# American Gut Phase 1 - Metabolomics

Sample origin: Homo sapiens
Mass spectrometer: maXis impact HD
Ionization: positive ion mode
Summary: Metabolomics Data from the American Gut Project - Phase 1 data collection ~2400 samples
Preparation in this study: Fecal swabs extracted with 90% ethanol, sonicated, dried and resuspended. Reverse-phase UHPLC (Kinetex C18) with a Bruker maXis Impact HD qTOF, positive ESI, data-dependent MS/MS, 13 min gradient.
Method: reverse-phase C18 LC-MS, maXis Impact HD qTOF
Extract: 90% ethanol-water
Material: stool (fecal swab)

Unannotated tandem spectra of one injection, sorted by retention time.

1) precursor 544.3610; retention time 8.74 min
MINOR [≤ 20 %]: [87.0424, 133.0856, 139.0703, 162.1367, 171.1337, 186.1256, 199.1134, 200.1765, 214.1285, 228.1998, 229.2023, 249.7970, 263.0788, 270.2769, 301.2951, 347.2277, 350.3097, 385.2775, 395.3690, 444.2604, 447.2861, 503.6897, 507.3902, 538.9061, 540.5577, 541.5583, 541.8680, 542.3834, 542.4335, 542.5143]
MAJOR [> 20 %]: [227.2010, 544.3589]

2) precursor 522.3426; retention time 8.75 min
MINOR [≤ 20 %]: [81.0676, 117.0902, 140.0645, 167.1444, 175.1357, 187.9561, 190.9004, 199.1693, 205.1944, 209.9126, 219.1280, 265.9043, 267.1852, 297.2360, 301.6974, 371.7820, 415.0345, 441.2706, 471.8301, 493.3906, 496.8372, 507.4217, 519.3167, 519.4310, 519.4827, 520.2479, 520.3622]
MAJOR [> 20 %]: [227.2011, 522.3494]

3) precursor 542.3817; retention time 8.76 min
MAJOR [> 20 %]: [95.0839, 99.0787, 115.0706, 117.0888, 152.1116, 157.0260, 173.1491, 202.1794, 227.1957, 240.0962, 250.2508, 257.1737, 265.1590, 270.2775, 279.1912, 282.2499, 283.2349, 283.2632, 291.8275, 300.2823, 311.3051, 312.2338, 343.8840, 359.2721, 385.3819, 412.3900, 453.4417, 519.9044, 539.4541, 539.4916, 539.5403]

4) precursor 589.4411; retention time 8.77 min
MINOR [≤ 20 %]: [81.0305, 101.0940, 108.0831, 115.0730, 116.0963, 117.0538, 118.0948, 133.0889, 146.1167, 157.1082, 161.1367, 173.1259, 176.1384, 204.1583, 227.2106, 255.2318, 277.1469, 310.3111, 349.2399, 349.2834, 367.2639, 373.3387, 407.3044, 508.3452, 582.4282, 586.0649, 586.3865, 586.4330, 587.5527]
MAJOR [> 20 %]: [115.1103, 117.0905, 173.1528, 175.1335, 186.1067, 233.1799, 587.4130]

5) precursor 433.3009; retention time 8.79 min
MINOR [≤ 20 %]: [116.9971, 151.0738, 165.0512, 167.0717, 194.9969, 197.0148, 198.0117, 198.9840, 212.9990, 228.9960, 260.1239, 265.0709, 267.0877, 431.3679]
MAJOR [> 20 %]: [98.9832, 433.2954]

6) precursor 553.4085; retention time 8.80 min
MINOR [≤ 20 %]: [87.0404, 99.0802, 117.0890, 118.0778, 133.0867, 138.1172, 145.0927, 147.1052, 161.0777, 190.9012, 196.1811, 202.1011, 210.1219, 229.1451, 280.2681, 283.2659, 288.1758, 296.2592, 311.2937, 313.1790, 313.2802, 317.1779, 378.1666, 407.3033, 416.2308, 419.1381, 481.9680, 511.8188, 538.5281, 550.6453, 550.7236, 551.0712, 551.4531, 551.5109, 551.5504]
MAJOR [> 20 %]: [553.4115]

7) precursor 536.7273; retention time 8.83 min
MINOR [≤ 20 %]: [81.0692, 89.0612, 97.1026, 102.0606, 117.0934, 123.1198, 146.1131, 165.0664, 186.1032, 197.0094, 223.0666, 233.1742, 236.9771, 244.1609, 250.2512, 254.2829, 268.0035, 281.2738, 281.2952, 283.2853, 299.2944, 303.0780, 333.0922, 349.2557, 355.0677, 371.0951, 419.2378, 423.1441, 437.3357, 476.2941, 476.3251, 533.3295, 533.4771, 534.3878, 534.5761]
MAJOR [> 20 %]: [282.2782]

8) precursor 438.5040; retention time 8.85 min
MINOR [≤ 20 %]: [85.0982, 87.0428, 100.9859, 145.0746, 159.1176, 170.0599, 176.1147, 180.0886, 190.8956, 197.9880, 216.9827, 221.1421, 227.1989, 230.2456, 239.1529, 261.1662, 263.1686, 267.1738, 271.2056, 285.2648, 301.2108, 315.2930, 321.1705, 379.2035, 419.1693, 430.6800, 436.3780, 436.4944]
MAJOR [> 20 %]: [98.9832, 116.9931, 438.5063]

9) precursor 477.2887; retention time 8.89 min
MINOR [≤ 20 %]: [138.9957, 200.1397, 308.9203, 366.1318, 388.2641, 399.2401, 421.2332, 436.2733, 473.5033, 475.2729]
MAJOR [> 20 %]: [90.9763, 98.9845, 133.0915, 166.0528, 173.0172, 175.1312, 206.1414, 237.2204, 253.0426, 256.2950, 267.1656, 283.2601, 284.2787, 309.0657, 311.2898, 313.2846, 318.1664, 348.2723, 363.1685, 365.1716, 436.3717, 439.3148, 459.2592, 474.2790, 475.3264]

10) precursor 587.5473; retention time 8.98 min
MINOR [≤ 20 %]: [86.0684, 89.0580, 101.0574, 117.0870, 122.9651, 133.1036, 149.1331, 155.0974, 173.1154, 179.1158, 231.1873, 235.2062, 252.2732, 282.2765, 291.2245, 310.2791, 326.9567, 424.3617, 429.9832, 541.4096, 544.4993, 549.3609, 550.5209, 559.9453, 568.5340, 571.4985, 573.5274, 583.3911, 584.4142, 584.5604, 584.7557, 584.9368, 585.4197, 585.4755, 585.5394]
MAJOR [> 20 %]: [587.5519]

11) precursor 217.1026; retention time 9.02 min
MINOR [≤ 20 %]: [109.0068, 123.1154, 140.0777, 170.1205]
MAJOR [> 20 %]: [217.1053]

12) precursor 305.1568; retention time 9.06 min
MINOR [≤ 20 %]: [88.0476, 110.0987, 120.0455, 193.1199, 244.1695, 262.1136, 303.1756]
MAJOR [> 20 %]: [305.1530]

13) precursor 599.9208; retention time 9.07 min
MINOR [≤ 20 %]: [87.0425, 87.0787, 115.0738, 125.1304, 228.1872, 247.1796, 259.1994, 269.2588, 293.2069, 293.2959, 315.2113, 337.2205, 414.1671, 467.4081, 522.3644, 579.5201]
MAJOR [> 20 %]: [98.9824, 115.1098, 227.1981, 255.2339, 272.1641, 284.8244, 311.2945, 597.5220, 597.6121, 599.9262]

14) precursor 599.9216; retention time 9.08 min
MINOR [≤ 20 %]: [133.0841, 157.1202, 199.1681, 223.1716, 267.2672, 280.2211, 429.2876, 485.1325, 485.4047, 502.3147, 581.4236, 581.5732, 588.9354, 596.3937, 597.4033, 597.6013, 597.9320]
MAJOR [> 20 %]: [85.0974, 87.0427, 101.0587, 173.1546, 175.1286, 227.2035, 228.2082, 229.0056, 255.2320, 597.4565, 597.5193, 599.9243]

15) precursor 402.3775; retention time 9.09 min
MINOR [≤ 20 %]: [132.0796, 150.0890, 163.0739, 177.1619, 191.9007, 195.1390, 268.2978, 303.7893, 335.0994, 345.2402, 383.3429, 385.2933, 399.2822, 400.2012, 400.2731, 400.3420]
MAJOR [> 20 %]: [402.3737]

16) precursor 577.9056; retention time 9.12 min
MINOR [≤ 20 %]: [81.0293, 115.0738, 125.0138, 131.0953, 211.2091, 227.2304, 231.1584, 252.0118, 279.1820, 313.1628, 313.8268, 314.3063, 391.3385, 458.9484, 497.3429, 521.4960, 573.3537]
MAJOR [> 20 %]: [96.0305, 115.1093, 117.0877, 122.0982, 139.9657, 157.1217, 233.1776, 251.2001, 277.2184, 282.2749, 296.2927, 310.3304, 324.2931, 330.2708, 397.2527, 413.2680, 575.3987, 576.3679, 577.9108]

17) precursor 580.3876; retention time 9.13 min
MINOR [≤ 20 %]: [101.0983, 117.0942, 121.1029, 179.1465, 208.0412, 214.1651, 215.1405, 222.9946, 228.2008, 233.1799, 244.1625, 272.1803, 284.2561, 290.9484, 298.3185, 314.2606, 331.3011, 333.1807, 340.7717, 381.2018, 387.2258, 421.1910, 537.3700, 577.5101, 577.5619, 578.4348, 578.5114, 578.5650]
MAJOR [> 20 %]: [186.1269, 227.2036, 255.2312, 577.9006, 580.3876]

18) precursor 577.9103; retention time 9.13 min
MAJOR [> 20 %]: [81.0306, 99.0840, 117.0904, 150.0457, 155.0988, 167.1663, 175.1337, 178.9069, 184.1082, 195.1497, 202.0566, 215.1486, 224.1564, 227.2037, 233.1758, 244.1705, 255.2278, 282.2809, 283.2889, 291.2412, 310.1584, 314.3174, 315.2928, 324.3060, 537.8624, 545.4009, 569.5597, 575.3867, 575.4467, 575.5092, 576.0494, 576.3870]

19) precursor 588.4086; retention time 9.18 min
MAJOR [> 20 %]: [117.0969, 133.0849, 135.1160, 175.1280, 177.1102, 215.1450, 244.1655, 247.8274, 252.2663, 301.2429, 329.1906, 331.2061, 340.2556, 352.2472, 469.1361, 473.3286, 516.3208, 518.5555, 546.5751, 558.0147, 561.8677, 563.3811, 569.4093, 572.5565, 584.9556, 585.3726, 585.8915, 586.3975, 586.5259, 586.5485, 588.4025]

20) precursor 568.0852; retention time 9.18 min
MINOR [≤ 20 %]: [117.0917, 175.1361, 284.2854, 299.3094, 311.3134, 327.3378, 328.3435, 565.4156]
MAJOR [> 20 %]: [281.2964, 282.2779, 283.2844, 309.3275, 310.3117, 565.5645, 566.5696]

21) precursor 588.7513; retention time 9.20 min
MAJOR [> 20 %]: [108.0833, 117.0879, 118.0955, 175.1291, 177.0533, 177.1072, 183.2179, 186.1216, 215.1456, 233.1782, 244.1686, 247.8285, 248.1614, 264.2671, 267.1802, 273.1883, 293.1835, 305.2942, 325.2158, 349.2749, 352.2448, 366.2786, 393.9609, 400.2628, 435.7424, 442.9473, 506.8240, 574.1320, 574.5955, 585.4099, 585.4409, 586.5901]

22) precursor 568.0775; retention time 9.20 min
MINOR [≤ 20 %]: [117.0885, 175.1324, 233.1866, 281.2946, 283.2814, 298.2723, 300.3101, 309.3268, 327.3363, 328.3365]
MAJOR [> 20 %]: [282.2797, 299.3059, 310.3090, 311.3142, 565.5652, 566.5680]

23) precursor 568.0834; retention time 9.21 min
MINOR [≤ 20 %]: [101.0944, 117.0919, 175.1317, 233.1719, 280.2624, 281.2996, 283.2821, 298.2785, 299.3068, 300.3047, 309.3257, 311.3096, 312.3154, 565.4949]
MAJOR [> 20 %]: [282.2781, 310.3121, 327.3392, 565.5658, 566.5654]

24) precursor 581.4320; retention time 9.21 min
MAJOR [> 20 %]: [117.0899, 157.1217, 166.1298, 175.1346, 186.1246, 216.1632, 221.1104, 244.1628, 245.1691, 261.1661, 268.2978, 270.2925, 273.1849, 274.1922, 280.2998, 283.2545, 310.3144, 314.2879, 367.3485, 409.2639, 414.8100, 456.3214, 564.5701, 565.4269, 565.5740, 578.4088, 579.3779, 579.4333, 579.5425]

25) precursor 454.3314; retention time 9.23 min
MINOR [≤ 20 %]: [98.9831, 101.0936, 123.0782, 157.1212, 175.1465, 188.0271, 188.0464, 189.0377, 205.0462, 219.1717, 251.1588, 267.1739, 288.2645, 319.2059, 351.1834, 353.2256, 438.9969, 451.8757, 451.9146, 452.3857, 452.4322, 452.4758]
MAJOR [> 20 %]: [187.0372]

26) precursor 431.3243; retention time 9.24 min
MINOR [≤ 20 %]: [125.0595, 125.1310, 129.0708, 153.1553, 161.0580, 163.1040, 165.0539, 174.1049, 177.0896, 186.0698, 191.0700, 195.1264, 199.1270, 203.0730, 203.1059, 204.1108, 235.1300, 259.9957, 263.1710, 277.2109, 345.9746, 373.3174, 413.3311, 413.3545, 414.3482, 429.3688]
MAJOR [> 20 %]: [85.0997, 98.9826, 137.0594, 151.0746, 165.0882, 167.0690, 193.0880, 207.1015, 429.2797, 429.3206]

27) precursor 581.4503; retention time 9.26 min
MAJOR [> 20 %]: [85.0976, 100.8800, 111.1120, 117.0709, 117.0889, 129.0891, 157.1220, 173.1180, 181.0574, 189.1255, 200.1161, 228.2262, 240.8898, 245.2268, 265.8608, 273.1919, 284.2982, 293.3069, 299.3108, 317.3288, 340.9290, 341.7162, 406.2087, 447.2872, 457.1694, 458.2846, 510.2989, 560.5667, 564.5770, 565.5723, 579.3820, 579.5157]

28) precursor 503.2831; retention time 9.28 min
MINOR [≤ 20 %]: [118.0852, 135.1134, 151.1453, 184.8669, 215.1081, 242.2834, 248.0676, 343.1843, 357.2604, 431.3472, 437.1811, 447.3438, 482.4512, 500.3857, 500.4568, 501.3317, 501.4229, 501.4729]
MAJOR [> 20 %]: [503.2827]

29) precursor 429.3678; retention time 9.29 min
MINOR [≤ 20 %]: [85.0980, 147.0754, 151.0788, 154.0616, 161.0965, 163.1148, 165.0399, 167.0647, 167.1216, 188.0802, 191.1024, 201.1321, 205.1238, 219.1411, 220.0883, 233.1470, 277.2002, 354.3235, 408.2517, 427.2427]
MAJOR [> 20 %]: [165.0869, 427.3026, 429.3714]

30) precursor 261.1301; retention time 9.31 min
MINOR [≤ 20 %]: [157.0861, 161.0967, 174.0585, 177.0234, 218.8676, 231.0247, 232.0277]
MAJOR [> 20 %]: [261.1324]

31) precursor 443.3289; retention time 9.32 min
MINOR [≤ 20 %]: [159.1143, 201.1946, 217.1566, 253.1263, 262.1718, 320.0316, 440.3006]
MAJOR [> 20 %]: [101.0670, 145.0978, 149.1328, 150.0393, 193.0820, 209.1540, 301.2599, 307.2932, 312.2983, 318.1737, 399.2398, 406.7009, 440.5083, 441.2941, 441.3529, 443.3256]

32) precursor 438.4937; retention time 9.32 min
MINOR [≤ 20 %]: [87.0451, 116.9940, 221.2014, 267.1718, 349.6717]
MAJOR [> 20 %]: [98.9826]

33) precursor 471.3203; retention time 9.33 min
MAJOR [> 20 %]: [98.9662, 120.9676, 126.0361, 145.0835, 168.0751, 229.2147, 240.1470, 267.1712, 277.2136, 349.2410, 367.3584, 411.1876, 424.3387, 452.2644, 457.1200, 468.3495, 468.4326, 468.5346, 469.3179, 469.3900, 469.4450]

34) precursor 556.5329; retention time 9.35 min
MINOR [≤ 20 %]: [81.0657, 89.0568, 121.0670, 124.0857, 125.1089, 178.1182, 181.1268, 188.1118, 203.1287, 211.1535, 227.1972, 233.2211, 251.2376, 253.2776, 280.3003, 288.2893, 302.0674, 355.2013, 509.4263, 515.3153, 517.4263, 519.4896, 520.4832, 521.5187, 523.2740, 536.3596, 553.4398, 553.5739, 554.5820]
MAJOR [> 20 %]: [252.2670, 266.2836, 284.2960, 538.5181, 553.3571, 554.4244, 556.5341]

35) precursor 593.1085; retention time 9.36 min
MINOR [≤ 20 %]: [117.0912, 175.1368, 224.2404, 233.1772, 237.2411, 252.2700, 254.2470, 255.2466, 265.2706, 282.2849, 292.3043, 310.3102, 558.5627, 559.5642, 578.5703]
MAJOR [> 20 %]: [236.2371, 264.2674, 576.5717, 577.5748]

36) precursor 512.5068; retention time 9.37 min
MINOR [≤ 20 %]: [89.0616, 97.0661, 175.9527, 488.9269]
MAJOR [> 20 %]: [84.0827, 86.1046, 88.0745, 103.0764, 133.0868, 151.1424, 157.1234, 236.2456, 242.2501, 248.2018, 255.2276, 256.2583, 270.2804, 273.1844, 283.3137, 284.1772, 299.1960, 311.1086, 411.2773, 427.2586, 429.4349, 467.4098, 494.4489, 494.4899, 507.9504, 508.7184, 509.4726, 509.5448, 510.2144, 510.3970, 510.5631, 512.5124]

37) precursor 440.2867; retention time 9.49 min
MINOR [≤ 20 %]: [87.0436, 113.1363, 119.1316, 145.0897, 159.1187, 175.0314, 222.1506, 259.1592, 269.0205, 285.3223, 379.2133, 421.3631, 425.3121, 436.2694, 437.2494, 438.2552, 438.4597]
MAJOR [> 20 %]: [438.5004]

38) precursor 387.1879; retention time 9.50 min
MINOR [≤ 20 %]: [109.1017, 242.0962, 329.1559, 353.8318, 371.2541, 385.1945, 385.3323]
MAJOR [> 20 %]: [89.0580, 111.0415, 225.0427, 341.1918, 385.2621]

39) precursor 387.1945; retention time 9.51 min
MINOR [≤ 20 %]: [122.0450, 143.1272, 207.1380, 274.2491, 283.1505, 299.0148, 324.1979, 325.2010, 338.3336, 341.1522, 371.2276, 385.2068, 385.3640]
MAJOR [> 20 %]: [385.2545, 387.1984]

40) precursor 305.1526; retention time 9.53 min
MINOR [≤ 20 %]: [113.0596, 118.0879, 120.0396, 303.0980, 303.1516, 303.2353]
MAJOR [> 20 %]: [305.1568]
